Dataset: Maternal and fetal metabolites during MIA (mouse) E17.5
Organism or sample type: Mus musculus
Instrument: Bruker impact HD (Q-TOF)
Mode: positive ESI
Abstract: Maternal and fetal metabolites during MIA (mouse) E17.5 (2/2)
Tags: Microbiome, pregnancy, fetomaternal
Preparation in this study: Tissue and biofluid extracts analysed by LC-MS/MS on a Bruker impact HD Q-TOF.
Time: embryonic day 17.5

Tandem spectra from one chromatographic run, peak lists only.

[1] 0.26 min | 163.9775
96.9225=4% 102.0549=4% 120.0020=2% 120.9663=15%
124.0232=3% 142.0336=3% 163.9774=100%

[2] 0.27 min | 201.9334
116.8970=3% 140.8899=2% 140.9119=4% 201.9333=100%

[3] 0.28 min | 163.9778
103.0412=3% 104.0407=2% 120.9644=14% 141.0447=3%
142.0305=2% 160.0489=3% 162.1129=8% 163.9774=100%

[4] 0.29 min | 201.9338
116.0687=3% 126.0221=3% 136.0601=3% 140.9109=18%
142.0194=1% 142.9197=4% 142.9466=2% 146.0311=4%
179.0133=3% 184.9545=2% 190.8796=3% 200.0743=3%
201.9329=100%

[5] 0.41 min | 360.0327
85.0247=9% 113.0359=11% 132.0766=8% 136.0773=13%
137.0508=8% 152.0545=20% 155.9731=13% 182.0807=23%
184.0761=17% 188.9299=10% 214.0323=8% 223.1425=12%
229.9913=9% 281.9768=9% 299.9317=8% 341.0069=8%
348.0760=7% 360.0278=100%

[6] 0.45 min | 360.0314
114.0345=7% 123.0446=7% 137.0384=7% 152.0551=32%
158.9961=6% 163.0539=6% 163.0746=14% 182.0807=12%
185.0697=8% 187.1050=8% 206.0663=6% 225.9683=9%
242.0334=6% 253.0742=7% 279.9492=7% 302.0199=9%
334.9931=7% 360.0312=100%

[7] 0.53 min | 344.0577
126.0189=9% 136.0733=5% 152.0279=6% 159.0246=5%
170.0402=18% 182.0771=10% 196.0536=5% 206.0986=5%
215.0151=14% 215.0902=5% 233.0393=6% 233.0832=5%
246.1810=5% 258.0255=6% 258.9984=7% 271.0092=6%
295.9603=5% 344.0597=100%

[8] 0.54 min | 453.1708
84.0436=9% 86.0950=8% 132.1011=51% 137.0450=20%
166.0468=4% 194.0421=9% 212.0544=23% 222.0402=11%
240.0508=11% 258.0583=12% 276.0705=5% 286.0555=13%
304.0681=17% 322.0769=100% 323.0782=7%

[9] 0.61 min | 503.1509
136.0737=32% 165.0497=10% 176.0330=10% 182.0805=100%
184.0759=9% 194.0442=20% 200.0312=7% 222.0340=10%
240.0510=9% 258.0610=23% 276.0708=14% 286.0552=18%
304.0690=11% 322.0710=29% 323.0791=10% 327.0838=8%
378.0480=12% 393.9980=8%

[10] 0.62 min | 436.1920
84.0462=4% 130.0472=14% 132.1024=8% 148.0597=100%
158.0443=10% 173.9797=5% 179.9773=4% 195.0773=8%
219.9660=5% 238.0571=5% 246.0053=6% 289.9935=10%
305.0978=40% 306.0851=4% 375.9972=5% 394.0073=12%

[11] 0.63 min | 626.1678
130.0495=19% 148.0594=100% 158.0429=13% 177.0316=6%
212.0531=9% 240.0472=7% 258.0562=8% 286.0559=7%
304.0690=9% 305.0978=80% 306.0983=9% 307.0851=7%
322.0770=39% 323.0789=6% 484.1084=6% 613.1575=23%
614.1588=10% 623.0347=10%

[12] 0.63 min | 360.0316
123.0503=10% 137.0591=10% 150.9651=10% 155.9758=11%
163.0712=16% 177.9691=12% 184.9581=15% 217.0895=12%
228.0008=12% 230.0162=10% 250.9673=10% 257.9933=14%
268.9836=18% 315.9865=12% 316.0264=12% 317.0107=46%
358.1915=11% 360.0318=100%

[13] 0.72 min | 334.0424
84.0448=27% 124.0613=12% 130.0468=37% 177.0411=11%
178.9943=15% 230.9849=15% 231.0028=11% 231.0458=17%
232.0474=11% 243.0467=11% 245.0584=17% 270.9898=18%
282.9968=11% 294.0072=11% 299.9836=11% 330.0274=13%
331.2263=13% 334.0459=100%

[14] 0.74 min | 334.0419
84.0412=29% 118.0451=13% 130.0504=33% 136.0610=23%
149.0448=13% 160.9873=13% 169.0060=17% 181.0597=13%
185.0332=15% 224.9707=13% 231.0508=41% 258.9844=35%
288.0663=17% 303.0326=23% 309.9082=14% 327.0815=15%
332.2706=14% 334.0432=100%

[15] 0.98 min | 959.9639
137.0465=50% 146.1698=9% 247.9379=12% 269.0880=20%
284.0566=12% 291.0648=19% 328.0493=9% 342.0257=9%
378.9083=10% 466.0673=12% 502.5778=9% 630.0379=12%
793.1776=13% 867.0432=9% 921.9547=10% 957.9307=17%
957.9938=42% 959.9584=100%

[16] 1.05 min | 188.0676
84.0805=11% 86.0940=10% 97.9691=9% 98.9758=15%
100.9927=10% 116.9861=12% 134.9907=6% 141.9700=11%
142.0332=6% 142.1207=8% 144.0935=11% 147.1029=10%
159.9689=6% 161.0133=9% 163.9721=7% 170.9148=6%
179.0229=9% 188.0677=100%

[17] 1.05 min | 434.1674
137.0452=100% 138.0509=11% 269.0883=14%

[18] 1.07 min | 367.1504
130.0657=17% 137.0450=100% 156.0795=15% 170.0582=21%
184.0782=15% 188.0705=19% 202.0849=41% 208.9724=35%
229.0960=17% 236.9675=14% 247.1106=42% 254.9765=15%
258.1125=16% 269.0850=23% 271.1120=24% 314.0930=17%
332.1045=14% 367.1532=74%

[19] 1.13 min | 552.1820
108.9821=4% 137.0466=12% 152.0568=100% 153.0496=5%
284.0975=65% 285.1035=11% 329.0458=5% 422.0976=4%

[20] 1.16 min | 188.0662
97.9688=5% 118.9453=10% 120.9171=6% 124.0231=8%
128.9615=8% 134.9990=8% 139.9987=6% 142.0475=9%
143.0035=9% 145.9667=6% 158.9752=14% 159.9644=10%
165.0033=7% 169.9863=7% 170.9168=7% 188.0685=100%

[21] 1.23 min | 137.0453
118.9426=5% 119.0349=6% 137.0454=100%

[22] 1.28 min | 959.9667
248.9182=5% 301.0753=5% 477.9666=5% 531.2789=6%
555.9296=9% 581.9598=5% 663.4659=5% 688.9493=6%
696.7510=6% 713.9062=6% 713.9580=6% 756.4001=6%
759.2433=5% 788.4766=6% 875.0065=6% 921.9941=13%
957.9916=25% 959.9653=100%

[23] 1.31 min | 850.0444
236.9524=6% 451.9553=5% 523.9456=5% 563.9624=8%
592.5974=4% 675.9886=9% 704.5041=4% 808.0030=100%
808.9522=7% 809.0106=13% 809.2133=4% 850.0510=28%

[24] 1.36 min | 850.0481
333.9802=7% 344.0638=6% 451.9455=6% 504.2055=5%
523.9594=4% 543.9617=4% 563.9687=8% 635.9597=5%
655.9765=5% 656.0099=7% 694.0051=5% 726.8813=5%
807.8864=4% 808.0016=100% 809.0001=18% 850.0505=25%

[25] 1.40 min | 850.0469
175.9798=6% 228.0040=4% 245.9319=4% 254.9716=5%
282.9096=5% 300.9269=4% 339.9352=4% 403.9557=5%
444.1570=7% 510.1436=5% 524.4148=5% 563.9733=6%
675.9794=16% 693.9827=6% 696.0073=6% 807.9969=100%
808.9992=18% 850.0526=34%

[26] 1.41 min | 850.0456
245.9339=4% 319.9305=10% 348.9727=4% 431.9452=9%
442.0973=5% 543.9679=5% 563.9520=5% 655.9721=7%
675.9835=15% 807.9045=6% 808.0024=100% 808.9933=15%
810.0162=5% 850.0516=49%

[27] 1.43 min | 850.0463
182.9727=5% 250.1037=5% 431.9470=4% 451.9515=12%
471.9472=7% 530.8766=4% 580.9103=5% 611.0921=6%
675.9903=13% 676.9755=4% 693.9890=5% 808.0035=100%
808.9957=24% 833.7914=4% 850.0515=54%

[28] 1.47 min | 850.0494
655.9689=5% 675.9890=10% 807.9955=100% 809.0073=15%
850.0429=18%

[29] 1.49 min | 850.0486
234.9681=4% 339.9435=5% 365.8741=4% 440.9829=4%
494.1821=4% 544.0270=4% 583.9934=10% 664.7346=5%
675.9779=17% 677.0168=4% 730.6570=4% 807.9970=100%
809.0028=28% 810.0067=6% 813.2054=4% 848.2597=4%
850.0518=51%

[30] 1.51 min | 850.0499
144.0024=5% 161.0250=6% 175.9909=6% 245.9292=6%
351.9562=5% 431.9373=9% 469.8278=5% 471.9581=6%
561.9682=7% 563.9643=12% 655.9633=6% 675.9747=17%
695.9962=7% 709.9570=5% 807.9997=100% 809.0030=20%
810.0103=5% 850.0457=49%

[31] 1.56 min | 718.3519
129.1030=12% 187.1181=7% 230.1502=10% 239.1516=8%
249.0724=7% 252.0685=12% 253.0725=6% 306.1619=10%
464.0756=12% 500.5733=8% 513.3308=6% 544.7844=7%
574.1976=7% 611.2926=7% 651.8343=6% 652.3541=10%
709.3466=9% 718.3533=100%

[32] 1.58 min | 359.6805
84.0782=42% 88.0376=63% 98.0622=37% 102.0532=34%
129.1026=100% 134.0446=70% 167.1147=34% 184.0606=30%
189.0862=49% 231.0930=51% 293.8600=30% 322.6730=29%
328.2030=29% 333.6753=31% 334.9145=28% 339.1808=34%
351.8685=55% 352.2081=61%

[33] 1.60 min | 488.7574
111.1367=4% 129.1009=5% 212.0997=8% 213.0892=4%
252.0736=5% 274.0551=12% 293.6853=4% 381.1792=4%
413.7285=7% 444.2401=4% 474.8434=4% 479.7430=6%
480.2426=14% 486.0646=21% 486.2420=7% 487.0730=4%
487.2206=8% 488.7542=100%

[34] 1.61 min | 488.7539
84.0820=8% 86.0975=17% 115.0864=7% 129.1007=14%
159.0711=14% 199.1038=9% 223.1214=8% 226.1173=10%
274.0587=18% 306.1623=11% 325.1189=12% 397.1915=8%
413.7162=8% 421.7234=10% 480.2588=9% 482.2057=8%
486.0652=9% 488.7560=100%

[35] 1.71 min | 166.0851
84.0772=10% 84.9611=10% 89.0634=11% 99.9464=8%
120.0436=7% 120.0789=100% 120.9810=7% 121.0088=7%
125.9856=13% 139.0853=10% 166.0855=62%

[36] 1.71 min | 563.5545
84.0799=16% 86.0941=17% 102.0564=21% 129.1003=16%
136.0603=81% 313.1478=15% 314.0366=38% 394.0082=28%
395.0061=19% 428.0356=45% 429.0362=22% 484.3024=16%
508.0021=37% 560.2627=16% 560.3009=21% 561.2603=17%
561.2909=18% 563.5546=100%

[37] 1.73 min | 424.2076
84.0795=6% 86.0950=5% 120.0777=5% 129.1032=10%
146.0601=17% 184.0941=6% 188.0709=33% 202.1048=10%
205.0978=56% 206.1002=11% 213.0865=5% 213.1235=8%
220.1165=100% 221.1212=10% 292.1636=5% 308.0941=10%
405.1558=5% 422.1947=5%

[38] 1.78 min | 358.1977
84.0418=22% 85.0630=24% 86.0956=26% 116.0697=56%
127.0859=29% 181.1038=22% 215.1398=40% 219.1188=19%
223.1361=19% 243.1341=35% 245.1187=37% 272.1728=23%
324.8521=21% 348.2260=29% 350.1946=23% 351.6719=20%
355.8015=27% 358.1968=100%

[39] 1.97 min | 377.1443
86.0963=15% 97.8552=5% 116.0683=8% 120.0791=8%
130.0534=7% 132.1000=7% 134.0454=5% 136.0775=6%
201.0884=5% 201.1230=5% 216.0765=7% 229.1148=6%
243.0878=30% 247.0792=6% 247.1259=5% 317.8624=4%
359.1306=4% 377.1471=100%

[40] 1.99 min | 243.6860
84.0432=16% 84.0814=16% 86.0953=100% 87.0986=12%
94.0687=7% 110.0755=8% 111.0884=11% 127.0403=8%
128.0678=11% 129.1024=44% 147.0458=8% 174.9960=9%
195.1031=11% 197.1278=9% 224.8462=8% 227.0896=13%
227.1564=10% 242.1846=19%

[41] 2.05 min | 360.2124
86.0956=65% 116.0663=23% 120.0794=9% 129.1033=16%
132.1011=25% 183.1162=12% 189.1219=10% 201.1239=65%
202.1291=10% 206.0968=9% 229.1166=100% 247.1264=33%
330.8480=8% 333.1691=9% 350.6831=9% 358.1393=9%
358.7061=11% 360.2138=75%

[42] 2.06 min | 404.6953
86.0950=100% 87.0604=15% 87.0990=21% 102.0571=14%
103.0801=13% 107.0875=12% 120.0808=17% 129.1028=45%
132.0987=20% 161.9814=13% 171.0407=12% 255.1653=14%
263.1237=13% 300.1830=16% 309.9616=14% 360.2029=15%
373.1721=18% 390.6917=17%

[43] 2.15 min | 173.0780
76.0378=10% 111.9826=7% 129.9965=11% 133.0302=8%
148.9819=8% 149.9735=4% 150.0155=8% 150.9471=8%
152.0119=10% 167.9625=12% 170.0650=9% 173.0773=100%

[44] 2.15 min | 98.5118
77.9963=36% 87.0036=100% 87.0421=13% 87.0998=22%
95.0257=21% 96.0087=52%

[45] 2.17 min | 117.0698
115.9595=11% 116.0598=9% 116.0707=12% 116.1083=7%
116.9714=4% 117.0688=100%

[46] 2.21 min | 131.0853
86.0954=17% 97.0231=15% 103.0571=6% 108.9124=13%
113.9645=9% 115.0585=13% 131.0866=100%

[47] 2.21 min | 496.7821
120.0788=8% 129.1019=7% 136.0739=15% 141.0990=10%
169.0952=15% 197.1334=9% 223.1076=17% 261.1080=10%
266.1431=7% 276.1700=7% 317.1806=7% 330.6768=8%
364.1883=13% 384.2228=8% 447.2474=17% 459.2744=10%
493.0877=7% 496.7802=100%

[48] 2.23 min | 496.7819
109.1011=12% 117.0697=14% 120.0851=13% 124.0606=11%
129.1023=21% 141.1012=21% 177.0311=14% 195.1108=11%
198.0671=13% 213.1189=20% 221.1269=21% 244.1399=14%
271.0631=11% 315.1518=11% 328.2045=11% 488.2750=13%
494.7477=16% 496.7879=100%

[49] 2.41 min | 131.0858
84.0796=3% 86.0974=9% 90.9471=7% 93.0230=11%
113.9642=9% 115.0548=9% 116.0595=21% 121.9508=4%
124.1071=5% 128.0553=7% 129.0530=4% 131.0843=100%

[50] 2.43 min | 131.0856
86.0960=8% 90.9045=8% 90.9454=10% 91.0528=8%
92.0339=8% 115.0562=6% 116.0638=20% 131.0844=100%

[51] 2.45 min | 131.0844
86.0944=9% 90.0528=9% 90.8998=8% 131.0846=100%

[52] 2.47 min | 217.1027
132.9555=11% 133.0155=6% 143.0619=10% 173.9827=11%
174.9801=9% 198.0591=8% 205.0254=9% 217.1031=100%

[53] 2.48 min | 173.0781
131.9321=21% 149.9384=20% 150.0130=9% 155.1115=7%
155.9716=5% 173.0796=100%

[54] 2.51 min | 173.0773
90.9032=4% 131.9283=17% 131.9727=9% 143.0835=9%
147.0072=5% 149.0021=3% 149.9424=12% 150.0145=7%
150.9666=6% 155.9760=7% 167.9579=8% 173.0790=100%

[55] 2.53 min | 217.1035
95.0144=10% 109.0957=8% 111.9861=12% 131.0017=6%
150.9641=5% 152.0575=13% 180.0572=9% 193.9622=6%
194.0045=7% 201.1094=7% 217.1063=100%

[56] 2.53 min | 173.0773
117.0700=12% 122.0199=9% 127.9819=8% 131.9309=30%
132.9588=11% 137.0952=7% 139.0203=9% 143.0545=11%
143.9906=9% 149.9375=23% 150.0042=9% 154.9558=8%
157.9868=7% 162.0424=13% 167.9488=16% 168.9444=15%
173.0770=100%

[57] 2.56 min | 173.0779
91.0505=8% 100.9918=9% 108.9527=6% 117.0675=9%
129.0615=14% 130.0528=10% 131.0504=5% 131.9282=17%
133.9283=7% 133.9641=5% 141.0698=11% 145.0998=7%
149.9413=15% 149.9633=13% 150.0101=8% 150.9666=14%
151.0310=6% 173.0775=100%

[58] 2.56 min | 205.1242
113.9632=11% 121.0319=7% 127.0933=10% 129.0704=6%
143.0905=6% 149.9240=11% 163.1167=13% 170.9154=6%
187.1103=16% 193.0551=9% 205.1240=100%

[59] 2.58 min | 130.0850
84.0791=14% 86.0977=15% 111.0195=14% 120.9705=12%
128.0596=9% 130.0858=100%

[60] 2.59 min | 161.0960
113.9599=4% 117.0692=5% 128.0620=9% 129.0372=6%
129.0678=100% 130.0715=5% 131.0834=31% 131.9724=4%
155.0623=11% 161.0975=67%
